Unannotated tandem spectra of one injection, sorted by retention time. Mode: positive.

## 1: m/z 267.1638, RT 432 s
(123.1453, 330)
(137.1837, 114)
(169.1024, 568)
(179.1394, 99)
(183.1450, 248)
(185.1570, 144)
(189.1752, 73)
(197.0700, 356)
(203.1805, 112)
(207.0731, 197)
(209.0816, 343)
(211.2488, 493)
(221.1864, 134)
(225.1579, 273)
(231.1617, 235)
(239.2701, 88)
(249.1680, 1014)
(267.1659, 10000)

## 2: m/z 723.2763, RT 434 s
(245.0809, 166)
(311.0034, 272)
(367.0778, 2328)
(423.1071, 861)
(437.1641, 1980)
(611.1878, 450)
(667.2444, 10000)
(705.5426, 264)
(706.5282, 177)

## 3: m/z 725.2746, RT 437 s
(189.0319, 677)
(245.0947, 1803)
(250.9822, 431)
(311.0012, 648)
(312.0047, 366)
(312.9981, 3025)
(367.0641, 1630)
(368.0674, 1509)
(369.0611, 10000)
(383.0767, 1049)
(425.1238, 548)
(437.1423, 781)
(438.1462, 1079)
(439.1396, 6260)
(613.1494, 637)
(665.3422, 253)
(669.2123, 1096)
(725.2745, 737)

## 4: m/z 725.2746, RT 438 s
(245.0956, 190)
(313.1004, 204)
(367.0666, 342)
(368.1252, 387)
(369.0672, 2168)
(423.1866, 153)
(424.2482, 160)
(425.1545, 809)
(437.1865, 199)
(438.1833, 348)
(439.1908, 1978)
(613.2891, 389)
(665.4257, 346)
(667.3892, 374)
(668.3529, 1875)
(669.2943, 10000)
(670.2769, 175)
(707.5427, 313)

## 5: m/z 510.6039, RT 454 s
(133.0845, 620)
(134.0908, 463)
(136.1064, 176)
(150.0857, 305)
(162.1111, 919)
(163.1174, 4973)
(164.1236, 3235)
(184.0740, 150)
(190.0840, 199)
(191.0903, 4182)
(191.1122, 194)
(192.0964, 10000)
(192.1176, 212)
(193.1024, 3538)
(209.1231, 306)
(210.1293, 7368)
(211.1339, 289)
(510.6040, 167)

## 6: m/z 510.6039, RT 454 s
(134.0370, 184)
(150.1627, 208)
(162.1078, 451)
(163.0630, 1213)
(164.1371, 355)
(184.0590, 173)
(191.0905, 1772)
(192.0932, 3528)
(193.0910, 1406)
(209.2677, 798)
(210.0947, 10000)
(211.0874, 637)
(390.4763, 264)
(412.3606, 201)
(462.7387, 298)
(490.7813, 383)
(492.5711, 6377)
(493.3382, 884)

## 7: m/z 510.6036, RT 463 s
(133.0847, 645)
(134.0909, 505)
(136.1066, 182)
(150.0860, 318)
(162.1115, 950)
(163.1176, 5112)
(164.1237, 3311)
(190.0844, 161)
(191.0906, 4031)
(191.1121, 191)
(192.0965, 10000)
(192.1175, 215)
(193.1025, 3765)
(209.1235, 286)
(210.1296, 7549)
(211.1339, 355)
(255.2332, 269)
(510.6050, 155)

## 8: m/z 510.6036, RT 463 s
(133.1158, 176)
(149.1307, 130)
(150.1324, 270)
(162.1782, 418)
(163.1615, 1307)
(164.1629, 314)
(190.2449, 140)
(191.1540, 1742)
(192.0987, 3750)
(193.0950, 1355)
(209.1930, 781)
(210.1126, 10000)
(211.0693, 653)
(462.7260, 342)
(490.6667, 533)
(492.5405, 5854)
(493.3002, 549)

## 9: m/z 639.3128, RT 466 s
(337.0247, 337)
(338.0286, 297)
(339.0297, 226)
(393.0878, 468)
(394.0912, 809)
(395.0930, 741)
(470.1229, 218)
(471.1246, 249)
(525.1823, 226)
(526.1849, 1486)
(527.1878, 3040)
(581.2474, 157)
(582.2484, 2532)
(583.2507, 10000)
(639.3146, 1503)

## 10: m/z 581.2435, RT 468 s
(147.1176, 1188)
(161.1332, 123)
(163.0163, 159)
(189.1648, 260)
(227.0481, 184)
(239.0479, 1163)
(283.1106, 170)
(295.1108, 508)
(337.0255, 6538)
(338.0288, 610)
(393.0885, 7441)
(394.0917, 974)
(413.0569, 273)
(469.1197, 3096)
(470.1231, 593)
(525.1823, 10000)
(526.1858, 2229)
(581.2460, 9146)

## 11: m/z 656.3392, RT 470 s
(369.2323, 108)
(478.2230, 290)
(505.9426, 118)
(597.5662, 139)
(599.2186, 187)
(600.4017, 577)
(639.3190, 10000)
(640.0612, 222)

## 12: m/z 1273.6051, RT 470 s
(117.0767, 513)
(125.9678, 586)
(144.9497, 488)
(144.9609, 517)
(261.8470, 518)
(393.0890, 1129)
(468.8208, 550)
(474.4908, 515)
(525.1899, 2546)
(526.1721, 981)
(571.3170, 619)
(575.7005, 618)
(581.2456, 10000)
(620.4873, 679)
(632.8183, 533)
(637.3095, 2249)
(916.8553, 517)
(1207.1276, 626)

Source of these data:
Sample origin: Homo sapiens
Acquired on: LTQ Velos ETD
Preparation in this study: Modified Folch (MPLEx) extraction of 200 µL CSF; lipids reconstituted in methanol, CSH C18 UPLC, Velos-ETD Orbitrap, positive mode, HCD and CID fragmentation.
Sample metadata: clinical group: reference population (no known metabolic disease); method: lipidomics LC-MS/MS positive mode; material: cerebrospinal fluid
Study: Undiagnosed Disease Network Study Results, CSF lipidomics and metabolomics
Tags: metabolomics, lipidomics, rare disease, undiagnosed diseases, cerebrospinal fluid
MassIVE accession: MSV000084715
